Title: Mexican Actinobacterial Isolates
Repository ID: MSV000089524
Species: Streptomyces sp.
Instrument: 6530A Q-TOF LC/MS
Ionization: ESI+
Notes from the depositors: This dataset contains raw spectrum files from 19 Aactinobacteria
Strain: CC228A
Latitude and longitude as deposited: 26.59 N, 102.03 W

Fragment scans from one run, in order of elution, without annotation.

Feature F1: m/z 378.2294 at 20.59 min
121.065 100
152.994 28
150.085 15
127.029 13
243.130 9
85.067 9
95.082 6

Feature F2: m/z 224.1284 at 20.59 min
224.131 100
97.966 89
57.067 33
56.050 26
150.086 18
141.962 16
188.107 7
163.946 6

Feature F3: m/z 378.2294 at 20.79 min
121.067 100
206.113 19
69.068 18
143.093 12
294.169 10
308.173 10
221.094 7
276.182 5
57.070 3

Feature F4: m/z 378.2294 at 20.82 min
121.063 100
185.093 16
294.171 15
224.126 8

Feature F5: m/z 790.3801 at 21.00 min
105.069 100
121.065 49
85.031 14
93.066 8
79.053 7
69.036 5
147.057 5
67.053 5
129.055 5
91.039 4
157.150 4
119.045 3

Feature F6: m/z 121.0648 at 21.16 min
93.067 100
91.050 38

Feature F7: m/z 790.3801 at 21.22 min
105.069 100
121.065 43
69.033 21
147.062 14
171.080 13
111.046 12
119.048 10
77.037 10
103.037 8
85.029 7
129.052 4
83.050 4
186.021 4
267.116 3
410.156 3

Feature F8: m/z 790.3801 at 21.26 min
105.071 100
121.065 61
69.034 18
147.063 17
127.036 12
103.039 10
83.049 6
402.223 6
57.032 4
106.989 4
129.062 3

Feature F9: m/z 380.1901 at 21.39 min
165.034 100
249.134 90
130.050 32
163.057 30
247.158 16
122.037 16
257.132 15
109.104 9
121.066 7
171.107 6
164.136 5

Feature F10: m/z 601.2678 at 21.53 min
299.136 100
243.104 14
271.061 12
130.049 11
300.145 10
257.972 9
269.153 8
121.068 8
255.137 8
206.078 7
271.146 6
242.096 5
271.255 5
146.933 3
331.206 3

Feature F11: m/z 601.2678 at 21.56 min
299.141 100
243.115 25
135.116 24
284.065 23
255.117 19
228.080 18
285.122 18
271.145 11
198.031 10
153.129 8
212.114 8
133.085 7
211.088 7
198.123 5
300.992 4
299.884 4
105.038 3
257.129 2
191.122 2
241.116 2
219.263 2

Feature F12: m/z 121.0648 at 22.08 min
77.039 100
91.057 33
65.988 29
